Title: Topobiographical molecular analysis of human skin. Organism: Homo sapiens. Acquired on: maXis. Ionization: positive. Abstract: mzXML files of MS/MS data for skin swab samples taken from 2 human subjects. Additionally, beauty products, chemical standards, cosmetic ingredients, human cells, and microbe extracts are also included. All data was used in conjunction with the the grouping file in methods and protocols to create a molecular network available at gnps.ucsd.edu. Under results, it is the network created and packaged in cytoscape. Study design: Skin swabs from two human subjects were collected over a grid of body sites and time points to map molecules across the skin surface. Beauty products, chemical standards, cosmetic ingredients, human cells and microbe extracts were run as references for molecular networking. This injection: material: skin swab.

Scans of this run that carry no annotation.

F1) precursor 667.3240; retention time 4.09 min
433.2064	100
155.0694	76
649.3071	75
111.0452	43
173.0809	43
389.1803	42
434.2092	38
217.1067	35
261.1319	34
323.1680	27
650.3141	25
561.2520	19
477.2306	14
345.1546	13
156.0761	12
235.1182	11
428.2183	11
391.1830	10

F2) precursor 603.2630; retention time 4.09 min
365.1357	100
261.1098	32
366.1412	13
296.0815	8
250.9147	7
253.1243	7
93.0453	7
264.1238	7
305.8469	7
351.2018	7
353.1348	7
366.2350	7
569.3679	6
123.1206	6
145.0656	6
303.1371	6
200.0324	6
107.0853	6

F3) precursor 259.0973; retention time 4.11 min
259.0934	100
105.0328	12
155.1028	8
241.2085	7
147.1204	7
149.1363	7
229.0139	7
149.0950	6
223.1735	6
243.1921	6
135.0796	6
202.1640	6
193.0607	6
257.1674	6
257.2727	6
106.0364	5
127.0718	5
159.1128	5

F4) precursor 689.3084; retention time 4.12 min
326.2394	100
344.2399	86
561.2440	76
686.3518	74
155.0730	68
310.2330	65
686.4464	58
449.2605	56
473.2054	52
375.1955	50
186.1421	48
355.2318	48
430.1568	48
574.9468	48
687.4781	47
330.1382	45
595.3837	45
277.1706	44

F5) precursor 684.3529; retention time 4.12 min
353.2294	100
433.2063	88
684.3434	63
155.0695	58
649.3044	37
217.1073	34
667.3149	32
389.1804	29
173.0815	29
434.2109	23
650.3054	23
451.2154	21
368.2439	19
668.3140	18
323.1665	16
477.2390	14
539.2743	13
261.1339	13

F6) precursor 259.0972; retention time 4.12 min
259.0932	100
223.1700	11
172.0599	9
203.1859	8
125.0981	8
164.0744	8
122.1027	7
165.0897	7
199.0632	7
205.1565	7
97.1030	7
100.9773	7
105.0343	7
123.1200	7
149.1387	7
97.9709	6
126.0786	6
163.1461	6

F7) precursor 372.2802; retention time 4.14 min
261.2212	100
336.2521	80
354.2627	34
279.2306	32
243.2107	28
337.2546	26
163.1485	24
370.2216	22
233.2286	18
277.2161	18
161.1257	14
262.2249	14
242.1772	12
355.2698	12
91.0535	12
149.1331	12
109.1021	11
223.1689	11

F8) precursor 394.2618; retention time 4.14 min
195.1182	100
392.2335	96
379.2728	81
359.2516	74
377.2275	70
291.1513	62
112.0490	57
148.0601	57
173.1335	57
360.2571	57
96.0556	55
296.0883	55
155.1003	53
226.1074	53
228.1208	53
107.0874	51
185.1289	51
308.2195	51

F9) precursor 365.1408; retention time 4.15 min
243.0945	100
325.1497	93
362.1860	89
363.2070	76
348.2195	71
214.1196	58
181.0796	56
183.1000	56
269.2151	56
349.1516	56
156.0800	53
177.0935	53
251.0910	51
255.2959	51
265.1447	51
114.0872	49
155.1077	49
157.0927	49

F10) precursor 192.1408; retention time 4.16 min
192.1384	100
119.0491	42
120.0545	4
177.0883	4
123.0472	3
180.0963	3
137.0535	3
172.0912	3
162.0660	3
166.9781	3
91.0543	3
100.0763	3
158.0312	3
163.1081	3
119.0830	2
149.0441	2
135.1120	2
149.0975	2

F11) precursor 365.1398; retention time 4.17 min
350.2002	100
275.2034	91
305.0650	91
113.0722	67
311.7239	65
215.1816	63
227.1132	58
160.1228	56
251.2031	56
252.2051	56
280.2169	56
363.1758	56
119.0855	53
123.0428	53
229.1946	53
233.2006	53
271.0879	53
312.1699	53

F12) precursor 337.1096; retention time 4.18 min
337.1047	100
335.1773	13
262.2270	10
110.0688	8
97.0951	7
298.7080	7
173.1178	7
121.1007	7
163.0788	7
95.0875	6
167.1413	6
221.9616	6
261.0852	6
126.0897	6
148.1205	6
229.1975	6
261.2269	6
286.0674	6

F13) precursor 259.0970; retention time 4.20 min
259.0939	100
223.1392	7
164.0797	7
198.0825	6
208.1045	6
216.1026	6
147.1179	6
159.1379	6
176.1527	6
257.2471	6
113.0637	6
118.0934	6
123.1133	6
143.1226	6
174.1317	6
225.1068	6
162.9836	6
167.1399	6

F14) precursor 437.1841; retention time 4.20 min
437.1796	100
377.1537	65
435.2683	28
378.1676	18
398.1645	14
235.1315	14
219.1385	12
133.1098	10
197.0289	10
435.1529	10
142.0802	9
311.1482	9
105.0709	9
104.0700	8
173.0942	8
423.3012	8
109.0344	8
126.9732	8

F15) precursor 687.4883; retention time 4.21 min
344.2427	100
326.2316	69
251.2005	35
308.2225	29
345.2442	21
107.0837	20
651.4537	17
327.2355	17
214.1415	16
137.0603	14
235.1326	13
95.0868	13
355.2492	13
230.1336	12
280.2266	12
346.2511	12
244.1533	11
245.1568	11

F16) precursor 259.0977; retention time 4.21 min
259.0941	100
127.0360	3
137.0572	3
165.0770	2
149.1321	2
103.0701	2
159.1391	2
183.1377	2
105.0294	2
149.0914	2
197.1210	2
163.1157	2
164.0800	2
217.0800	2
134.9225	2
155.0161	2
163.0725	2
230.1046	2

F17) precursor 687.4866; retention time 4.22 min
326.2336	100
344.2435	79
251.2013	41
308.2199	36
669.4658	32
327.2327	26
233.1901	22
687.4823	21
345.2480	21
346.2620	19
651.4546	17
214.1484	15
244.1539	14
366.2247	14
269.2072	14
147.1180	14
653.4661	13
155.1053	12

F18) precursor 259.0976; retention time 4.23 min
259.0943	100
223.1809	5
239.1623	5
221.0620	4
112.1227	4
139.0697	4
206.2386	4
240.1967	4
105.0345	4
183.0947	4
218.1125	4
257.2791	4
109.1047	3
205.1578	3
208.1018	3
243.2281	3
255.0895	3
257.2530	3

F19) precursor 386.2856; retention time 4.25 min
277.2175	100
352.2460	64
182.0931	31
240.1602	21
260.1467	20
295.2264	14
256.1519	14
250.1511	13
259.2036	13
384.2296	12
228.1206	12
134.0647	11
331.1977	11
342.2899	11
185.1154	11
334.2371	10
121.1007	10
279.2320	10

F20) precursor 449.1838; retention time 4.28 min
449.1793	100
139.0479	12
433.2094	9
447.2298	9
144.0782	8
167.0835	7
193.1142	7
251.0755	7
121.0395	7
338.1273	7
245.1778	7
289.1464	7
397.2466	7
275.1430	7
411.2652	7
429.2668	7
193.9238	6
261.0983	6

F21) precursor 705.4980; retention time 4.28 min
366.2239	100
344.2414	54
365.1340	36
326.2265	28
687.4726	23
651.4546	20
669.4716	17
251.2002	16
345.2434	15
688.4861	12
360.2702	12
366.1375	12
367.2261	12
364.2082	11
290.2091	10
355.1731	10
216.1779	9
168.1003	9

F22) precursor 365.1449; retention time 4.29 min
363.2578	100
363.1732	89
207.0990	74
363.2113	74
210.1174	71
222.0742	71
229.1163	71
237.2321	68
192.9309	66
251.0911	66
349.1851	66
348.2531	63
345.1838	61
120.0571	58
139.0510	58
292.0444	58
175.1119	55
243.0975	55

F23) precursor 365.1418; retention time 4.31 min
195.1050	100
363.2029	100
115.0556	84
261.1482	64
140.0586	60
291.1953	60
345.2427	60
197.0177	58
237.2289	58
286.1817	58
123.0868	56
147.1131	53
341.0841	53
349.1701	53
174.0767	51
189.0589	51
203.1519	51
348.2023	51

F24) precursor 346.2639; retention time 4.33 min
328.2484	100
310.2372	83
253.2161	73
271.2257	67
235.2052	57
217.1951	50
127.1099	33
329.2507	27
311.2451	22
326.2333	21
225.2197	21
254.2208	20
251.1999	20
282.2416	19
109.1002	16
151.1470	16
139.1109	16
137.1335	15

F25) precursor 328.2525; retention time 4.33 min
253.2176	100
271.2279	68
293.2106	53
211.1297	44
127.1126	37
163.1123	28
282.2408	26
251.1978	25
310.2370	23
217.1965	21
179.1428	21
272.2286	20
125.0958	19
193.1224	19
312.2483	18
326.2292	18
235.2077	17
236.2123	17

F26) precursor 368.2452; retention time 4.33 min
368.2404	100
366.2256	23
366.1371	9
173.1414	3
201.0803	3
207.1746	3
149.1338	2
187.1481	2
334.2297	2
352.2550	2
123.1222	2
223.0709	2
278.2189	2
97.0403	2
293.2044	2
145.1038	2
241.1961	2
228.1271	1

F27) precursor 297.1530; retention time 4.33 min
107.0497	100
133.0638	14
108.0525	13
209.1164	5
191.1150	5
250.1561	4
105.0701	4
109.1009	4
277.2131	4
279.2384	4
97.1049	4
134.0646	4
266.0954	4
145.0679	4
151.1292	4
202.0990	4
259.0906	4
297.1498	4

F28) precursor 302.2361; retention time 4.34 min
284.2204	100
209.1876	34
285.2289	25
191.1828	17
111.1143	16
135.1156	13
149.1338	12
161.0954	10
109.1003	9
121.1012	9
133.1017	9
122.1049	9
127.1166	9
94.0800	9
125.0936	8
205.1121	8
220.2024	8
233.1823	8

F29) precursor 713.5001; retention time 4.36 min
368.2400	100
369.2427	22
384.2044	19
340.2159	12
366.2243	9
346.2534	8
358.2205	7
370.2399	7
341.2222	6
324.2387	6
356.2803	6
255.2306	6
383.1926	6
239.0823	6
354.2613	6
403.2027	6
304.2041	5
347.2558	5

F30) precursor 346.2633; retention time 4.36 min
310.2380	100
328.2481	100
271.2263	91
217.1940	81
253.2161	71
235.2047	60
161.1317	35
225.2220	29
311.2240	28
282.2440	23
109.1015	22
151.1471	22
272.2303	21
127.1111	21
254.2216	17
293.2093	16
329.2483	16
153.1282	15
